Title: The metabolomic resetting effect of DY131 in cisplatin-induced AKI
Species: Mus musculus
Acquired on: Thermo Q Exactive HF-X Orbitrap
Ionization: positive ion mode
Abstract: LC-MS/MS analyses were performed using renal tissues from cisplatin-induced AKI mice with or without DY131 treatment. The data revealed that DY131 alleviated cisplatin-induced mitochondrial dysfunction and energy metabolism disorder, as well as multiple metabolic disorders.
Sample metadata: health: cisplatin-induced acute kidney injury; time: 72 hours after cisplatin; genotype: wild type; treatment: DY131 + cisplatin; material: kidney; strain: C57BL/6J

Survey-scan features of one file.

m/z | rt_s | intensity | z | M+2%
87.1 | 363 | 1.8e5 | - | -
262.1 | 363 | 5.2e4 | - | -
288.3 | 363 | 4.3e4 | - | -
189.1 | 363 | 3.1e4 | - | -
190.1 | 363 | 3.0e4 | - | -
730.3 | 363 | 1.9e4 | - | -
103.1 | 363 | 2.8e5 | - | -
101.1 | 363 | 1.2e5 | - | -
218.1 | 363 | 4.7e4 | - | -
289.2 | 363 | 3.0e4 | - | -
234.1 | 363 | 3.0e4 | - | -
334.1 | 363 | 1.6e4 | - | -
203.1 | 364 | 5.4e4 | - | -
337.1 | 364 | 3.0e4 | - | -
238.2 | 364 | 1.5e4 | - | -
208.2 | 365 | 2.1e5 | - | -
223.0 | 365 | 5.9e4 | - | -
300.1 | 365 | 5.5e4 | - | -
81.0 | 365 | 4.1e4 | - | -
138.1 | 365 | 2.4e4 | - | -
469.1 | 366 | 3.2e5 | - | -
215.1 | 366 | 2.2e5 | - | -
257.1 | 366 | 2.2e5 | - | -
161.1 | 366 | 2.1e5 | - | -
226.2 | 366 | 1.2e5 | - | -
431.1 | 366 | 7.7e4 | - | -
243.1 | 366 | 7.0e4 | - | -
237.2 | 366 | 4.8e4 | - | -
99.1 | 367 | 3.1e5 | - | -
131.0 | 367 | 2.2e5 | - | -
173.1 | 367 | 1.9e5 | - | -
579.0 | 372 | 3.4e5 | - | -
520.9 | 372 | 3.2e5 | - | -
504.9 | 372 | 2.2e5 | - | -
356.9 | 373 | 3.9e5 | - | -
295.0 | 373 | 2.3e5 | - | -
340.9 | 374 | 3.3e5 | - | -
380.9 | 374 | 2.7e5 | - | -
103.0 | 374 | 3.5e5 | - | -
161.5 | 374 | 3.0e5 | - | -
162.7 | 374 | 2.7e5 | - | -
208.2 | 376 | 2.5e5 | - | -
198.1 | 377 | 1.5e5 | - | -
230.1 | 377 | 1.1e5 | - | -
165.0 | 378 | 1.6e5 | - | -
74.1 | 378 | 4.8e4 | - | -
161.0 | 378 | 2.7e4 | - | -
125.1 | 379 | 3.6e5 | - | -
108.1 | 379 | 1.4e5 | - | -
227.1 | 379 | 6.1e4 | - | -
288.3 | 379 | 5.5e4 | - | -
382.2 | 379 | 4.3e4 | - | -
142.1 | 379 | 3.2e4 | - | -
127.1 | 380 | 1.0e5 | - | -
126.1 | 380 | 8.5e4 | - | -
98.1 | 380 | 6.3e4 | - | -
140.1 | 380 | 5.4e4 | - | -
237.2 | 380 | 4.4e4 | - | -
234.0 | 380 | 4.0e4 | - | -
175.1 | 381 | 3.2e5 | - | -
87.1 | 381 | 1.9e5 | - | -
362.2 | 381 | 9.4e4 | - | -
141.1 | 382 | 1.8e5 | - | -
137.1 | 382 | 1.4e5 | - | -
332.2 | 382 | 3.9e4 | - | -
274.2 | 382 | 3.5e4 | - | -
143.1 | 382 | 3.3e4 | - | -
107.1 | 382 | 2.3e4 | - | -
323.1 | 382 | 1.8e4 | - | -
199.1 | 383 | 3.4e5 | 1 | -
190.1 | 383 | 1.1e5 | - | -
267.1 | 383 | 4.5e4 | - | -
252.2 | 383 | 2.9e4 | - | -
433.1 | 383 | 2.6e4 | - | -
243.1 | 384 | 1.5e5 | - | -
197.1 | 384 | 1.1e5 | - | -
213.1 | 384 | 7.5e4 | - | -
131.1 | 384 | 4.7e4 | - | -
119.1 | 384 | 4.4e4 | - | -
202.0 | 384 | 1.6e4 | - | -
76.0 | 385 | 3.2e5 | - | -
176.1 | 385 | 1.6e5 | - | -
367.1 | 385 | 1.4e5 | 1 | -
156.1 | 385 | 1.3e5 | - | -
183.1 | 385 | 3.5e4 | - | -
278.1 | 386 | 1.6e5 | - | -
168.1 | 386 | 1.5e5 | - | -
294.0 | 386 | 7.2e4 | - | -
157.1 | 386 | 6.5e4 | - | -
430.2 | 386 | 5.4e4 | - | -
143.1 | 386 | 5.0e4 | - | -
159.0 | 386 | 4.7e4 | - | -
236.1 | 386 | 4.5e4 | - | -
223.0 | 386 | 4.2e4 | - | -
80.0 | 386 | 3.7e4 | - | -
239.1 | 386 | 3.4e4 | - | -
180.1 | 386 | 2.3e4 | - | -
246.1 | 387 | 2.5e5 | - | -
365.1 | 387 | 1.6e5 | - | -
83.1 | 388 | 1.8e5 | - | -
288.1 | 388 | 1.2e5 | - | -
303.1 | 388 | 6.8e4 | - | -
276.1 | 388 | 6.0e4 | - | -
386.1 | 388 | 3.4e4 | - | -
281.1 | 388 | 3.2e4 | - | -
201.0 | 388 | 2.4e4 | - | -
279.1 | 389 | 2.7e5 | - | -
220.1 | 389 | 9.3e4 | - | -
150.0 | 389 | 6.6e4 | - | -
158.1 | 389 | 4.0e4 | - | -
384.1 | 389 | 3.9e4 | - | -
224.1 | 389 | 3.0e4 | - | -
358.2 | 389 | 1.9e4 | - | -
207.2 | 389 | 1.4e4 | - | -
406.1 | 390 | 3.0e5 | - | -
166.0 | 390 | 2.2e5 | - | -
422.1 | 390 | 9.4e4 | - | -
188.0 | 390 | 5.7e4 | - | -
275.1 | 390 | 4.1e4 | - | -
210.1 | 390 | 1.4e4 | - | -
214.0 | 390 | 5.7e4 | - | -
204.1 | 390 | 3.7e4 | - | -
138.1 | 390 | 3.6e4 | - | -
221.0 | 390 | 2.7e4 | - | -
226.2 | 391 | 9.7e4 | - | -
157.1 | 391 | 8.1e4 | - | -
359.2 | 392 | 2.7e5 | - | -
314.2 | 392 | 2.2e5 | - | -
282.1 | 392 | 3.7e4 | - | -
95.1 | 393 | 6.3e4 | - | -
276.2 | 393 | 6.3e4 | - | -
274.1 | 393 | 5.0e4 | - | -
80.0 | 393 | 4.9e4 | - | -
178.1 | 393 | 3.6e4 | - | -
231.2 | 394 | 3.7e5 | - | -
360.2 | 394 | 3.6e5 | 1 | -
318.2 | 394 | 3.6e5 | - | -
208.2 | 394 | 2.6e5 | - | -
214.1 | 394 | 2.2e5 | - | -
259.1 | 394 | 2.2e5 | - | -
216.1 | 394 | 2.0e5 | - | -
280.1 | 394 | 9.7e4 | - | -
310.1 | 394 | 6.1e4 | - | -
288.2 | 394 | 6.0e4 | - | -
139.1 | 394 | 5.6e4 | - | -
115.1 | 394 | 4.9e4 | - | -
332.1 | 394 | 3.9e4 | - | -
271.1 | 394 | 3.4e4 | - | -
151.0 | 395 | 1.8e5 | - | -
267.1 | 395 | 1.3e5 | - | -
152.0 | 395 | 1.2e5 | - | -
187.0 | 395 | 1.0e5 | - | -
203.1 | 395 | 9.6e4 | - | -
207.0 | 395 | 9.3e4 | - | -
331.1 | 395 | 8.5e4 | - | -
527.1 | 395 | 7.2e4 | - | -
296.1 | 395 | 5.2e4 | - | -
337.1 | 395 | 3.9e4 | - | -
301.1 | 396 | 1.5e5 | - | -
145.1 | 396 | 1.2e5 | - | -
315.1 | 396 | 7.1e4 | - | -
243.0 | 397 | 1.5e5 | - | -
252.2 | 397 | 4.7e4 | - | -
182.1 | 398 | 1.3e5 | - | -
234.1 | 398 | 4.8e4 | - | -
195.1 | 398 | 2.4e4 | - | -
247.1 | 400 | 2.9e5 | - | -
155.1 | 400 | 9.7e4 | - | -
270.1 | 400 | 9.6e4 | - | -
194.2 | 400 | 6.8e4 | - | -
325.1 | 400 | 5.5e4 | - | -
302.2 | 401 | 2.0e5 | - | -
213.1 | 401 | 1.3e5 | - | -
307.0 | 401 | 1.1e5 | - | -
346.2 | 401 | 6.2e4 | - | -
175.1 | 402 | 1.8e5 | - | -
218.1 | 402 | 1.2e5 | - | -
96.0 | 402 | 8.9e4 | - | -
288.3 | 402 | 8.3e4 | - | -
237.2 | 402 | 6.2e4 | - | -
375.1 | 402 | 6.1e4 | - | -
256.3 | 402 | 5.7e4 | - | -
430.2 | 402 | 4.0e4 | - | -
143.1 | 402 | 3.1e4 | - | -
150.0 | 402 | 2.2e4 | - | -
212.1 | 403 | 2.2e5 | - | -
153.1 | 403 | 1.1e5 | - | -
225.2 | 403 | 9.6e4 | - | -
165.1 | 404 | 1.6e5 | - | -
240.1 | 405 | 2.3e5 | - | -
86.1 | 406 | 3.1e5 | - | -
140.0 | 406 | 2.4e5 | - | -
71.3 | 407 | 6.3e4 | - | -
208.2 | 410 | 3.1e5 | - | -
385.1 | 410 | 2.8e5 | - | -
307.0 | 411 | 2.6e5 | - | -
371.1 | 411 | 2.5e5 | - | -
365.1 | 411 | 2.3e5 | - | -
88.0 | 411 | 1.8e5 | - | -
155.1 | 411 | 1.7e5 | - | -
325.1 | 411 | 1.6e5 | - | -
90.1 | 411 | 1.4e5 | - | -
241.1 | 411 | 1.1e5 | - | -
129.1 | 411 | 9.2e4 | - | -
320.1 | 411 | 8.7e4 | - | -
231.1 | 411 | 5.6e4 | - | -
270.1 | 412 | 1.5e5 | - | -
91.1 | 412 | 1.5e5 | - | -
235.1 | 412 | 9.8e4 | - | -
175.1 | 412 | 9.8e4 | - | -
99.1 | 412 | 7.4e4 | - | -
275.1 | 413 | 2.1e5 | - | -
251.1 | 413 | 1.2e5 | - | -
269.0 | 413 | 9.4e4 | - | -
492.1 | 413 | 8.6e4 | - | -
74.1 | 413 | 3.6e4 | - | -
168.1 | 413 | 3.1e4 | - | -
361.2 | 414 | 3.0e5 | - | -
254.0 | 414 | 3.0e5 | - | -
99.0 | 414 | 2.2e5 | - | -
173.0 | 414 | 2.0e5 | - | -
470.1 | 414 | 1.6e5 | - | -
113.1 | 414 | 1.1e5 | - | -
164.1 | 414 | 8.1e4 | - | -
236.1 | 414 | 4.9e4 | - | -
230.1 | 414 | 3.3e4 | - | -
574.1 | 415 | 3.8e5 | - | -
233.1 | 415 | 6.5e4 | - | -
246.1 | 415 | 5.0e4 | - | -
142.1 | 415 | 2.9e4 | - | -
95.1 | 415 | 7.7e4 | - | -
153.1 | 415 | 7.6e4 | - | -
194.1 | 415 | 7.5e4 | - | -
308.1 | 415 | 5.9e4 | - | -
200.1 | 415 | 5.5e4 | - | -
326.1 | 416 | 1.5e5 | - | -
348.1 | 416 | 1.2e5 | - | -
214.0 | 417 | 7.6e4 | - | -
80.0 | 417 | 7.3e4 | - | -
147.6 | 418 | 3.4e5 | - | -
192.0 | 418 | 2.4e5 | - | -
333.1 | 418 | 2.2e5 | - | -
109.1 | 418 | 2.0e5 | - | -
107.1 | 418 | 7.0e4 | - | -
268.1 | 418 | 6.3e4 | - | -
223.0 | 418 | 6.0e4 | - | -
317.1 | 418 | 5.1e4 | - | -
808.1 | 419 | 2.0e5 | - | -
239.1 | 419 | 8.6e4 | - | -
143.1 | 419 | 5.9e4 | - | -
286.1 | 420 | 1.1e5 | - | -
355.0 | 420 | 6.5e4 | - | -
337.1 | 420 | 5.1e4 | - | -
395.1 | 420 | 3.8e4 | - | -
378.2 | 421 | 2.1e5 | - | -
365.1 | 421 | 1.2e5 | - | -
381.1 | 421 | 9.5e4 | - | -
288.3 | 421 | 9.2e4 | - | -
339.1 | 421 | 8.9e4 | 1 | -
161.1 | 421 | 6.4e4 | - | -
199.0 | 421 | 3.8e4 | - | -
388.2 | 422 | 1.9e5 | - | -
211.1 | 422 | 5.9e4 | - | -
209.2 | 422 | 4.9e4 | - | -
224.1 | 422 | 3.1e4 | - | -
142.1 | 422 | 2.8e4 | - | -
304.2 | 423 | 2.6e5 | - | -
225.2 | 423 | 1.7e5 | - | -
343.2 | 423 | 1.6e5 | - | -
233.1 | 424 | 3.2e5 | - | -
202.1 | 424 | 1.4e5 | - | -
473.3 | 424 | 7.1e4 | - | -
115.1 | 424 | 4.6e4 | - | -
375.1 | 424 | 3.5e4 | - | -
212.2 | 424 | 3.3e4 | - | -
188.1 | 424 | 1.8e4 | - | -
109.1 | 425 | 1.8e5 | - | -
615.3 | 425 | 1.2e5 | - | -
283.1 | 425 | 4.4e4 | - | -
83.1 | 426 | 2.7e5 | - | -
302.1 | 426 | 1.7e5 | - | -
439.1 | 426 | 1.3e5 | - | -
324.1 | 426 | 3.5e4 | - | -
274.1 | 426 | 3.2e4 | - | -
218.1 | 426 | 2.9e4 | - | -
215.1 | 426 | 1.8e4 | - | -
88.0 | 427 | 1.7e5 | - | -
269.1 | 427 | 9.9e4 | - | -
285.1 | 427 | 6.1e4 | - | -
345.1 | 427 | 5.4e4 | - | -
139.1 | 427 | 5.2e4 | - | -
402.2 | 427 | 4.8e4 | - | -
231.1 | 427 | 4.7e4 | - | -
441.2 | 427 | 3.4e4 | - | -
76.1 | 427 | 1.2e4 | - | -
260.2 | 427 | 2.3e5 | - | -
303.1 | 427 | 1.9e5 | - | -
190.1 | 427 | 1.3e5 | - | -
315.1 | 427 | 4.2e4 | - | -
616.3 | 427 | 4.0e4 | - | -
236.1 | 427 | 3.9e4 | - | -
323.2 | 427 | 3.5e4 | - | -
201.1 | 427 | 2.9e4 | - | -
256.1 | 428 | 2.8e5 | - | -
361.2 | 428 | 1.9e5 | - | -
263.1 | 428 | 8.4e4 | - | -
275.1 | 428 | 6.7e4 | - | -
264.1 | 429 | 3.3e5 | - | -
184.1 | 429 | 2.5e5 | 1 | -
286.1 | 429 | 1.7e5 | - | -
320.1 | 429 | 1.1e5 | - | -
457.1 | 429 | 7.6e4 | - | -
361.1 | 429 | 5.6e4 | - | -
359.1 | 429 | 5.4e4 | - | -
354.2 | 429 | 3.6e4 | - | -
304.1 | 430 | 3.3e5 | - | -
141.1 | 430 | 1.6e5 | - | -
172.1 | 430 | 1.4e5 | - | -
205.0 | 430 | 1.2e5 | - | -
288.2 | 430 | 1.0e5 | - | -
194.1 | 430 | 7.1e4 | - | -
326.1 | 430 | 4.8e4 | - | -
228.2 | 430 | 3.4e4 | - | -
116.1 | 431 | 2.3e5 | - | -
98.1 | 431 | 1.3e5 | - | -
273.0 | 431 | 2.8e4 | - | -
238.2 | 431 | 2.8e4 | - | -
341.2 | 431 | 2.2e4 | - | -
293.1 | 431 | 2.2e4 | - | -
278.1 | 431 | 2.1e4 | - | -
143.1 | 432 | 1.7e5 | - | -
492.0 | 432 | 1.1e5 | - | -
510.0 | 432 | 4.5e4 | - | -
342.2 | 432 | 1.8e4 | - | -
266.1 | 433 | 7.6e4 | - | -
310.2 | 433 | 6.2e4 | - | -
209.2 | 433 | 4.5e4 | - | -
197.1 | 433 | 2.5e4 | - | -
108.1 | 434 | 7.6e4 | - | -
93.1 | 434 | 4.1e4 | - | -
234.1 | 434 | 3.5e4 | - | -
383.1 | 434 | 3.3e4 | - | -
340.2 | 434 | 3.2e4 | - | -
95.1 | 435 | 1.0e5 | - | -
232.1 | 435 | 6.4e4 | - | -
316.1 | 435 | 3.6e4 | - | -
354.2 | 435 | 3.4e4 | - | -
270.1 | 435 | 2.9e4 | - | -
338.2 | 435 | 2.5e4 | - | -
207.2 | 435 | 2.2e4 | - | -
193.0 | 435 | 1.7e4 | - | -
213.1 | 436 | 3.7e5 | 1 | -
286.1 | 436 | 3.4e5 | 1 | -
545.1 | 436 | 9.5e4 | - | -
839.1 | 436 | 6.6e4 | 1 | -
314.1 | 436 | 3.9e4 | - | -
218.1 | 436 | 3.3e4 | - | -
344.1 | 437 | 2.5e5 | - | -
298.1 | 437 | 1.5e5 | - | -
164.1 | 437 | 1.4e5 | - | -
428.0 | 437 | 1.3e5 | - | -
285.1 | 437 | 1.3e5 | - | -
388.2 | 437 | 1.3e5 | - | -
284.2 | 437 | 1.1e5 | - | -
544.1 | 437 | 6.3e4 | - | -
235.1 | 437 | 6.0e4 | - | -
236.1 | 438 | 4.4e4 | - | -
173.1 | 438 | 2.6e4 | - | -
249.1 | 439 | 3.0e5 | 1 | -
319.1 | 439 | 9.8e4 | - | -
317.2 | 439 | 3.3e4 | - | -
328.2 | 439 | 2.6e4 | - | -
291.1 | 439 | 2.6e4 | - | -
276.1 | 440 | 2.0e5 | - | -
309.1 | 440 | 1.6e5 | - | -
234.1 | 440 | 3.2e4 | - | -
300.2 | 440 | 2.4e4 | - | -
333.1 | 440 | 2.1e4 | - | -
227.1 | 441 | 2.6e5 | - | -
204.1 | 441 | 8.2e4 | - | -
331.1 | 441 | 8.1e4 | - | -
374.1 | 441 | 6.3e4 | - | -
186.1 | 441 | 5.7e4 | - | -
305.1 | 441 | 5.6e4 | - | -
233.1 | 441 | 4.6e4 | - | -
215.0 | 441 | 4.5e4 | - | -
363.1 | 442 | 6.3e4 | - | -
373.1 | 442 | 4.7e4 | - | -
236.1 | 442 | 4.0e4 | - | -
74.1 | 442 | 3.1e4 | - | -
323.2 | 442 | 2.5e4 | - | -
183.1 | 442 | 2.5e4 | - | -
159.1 | 442 | 9.9e4 | - | -
284.2 | 442 | 6.8e4 | - | -
412.1 | 442 | 5.3e4 | - | -
278.1 | 442 | 2.5e4 | - | -
211.1 | 442 | 2.3e4 | - | -
276.1 | 443 | 3.1e5 | - | -
575.1 | 443 | 1.6e5 | - | -
291.2 | 443 | 5.5e4 | - | -
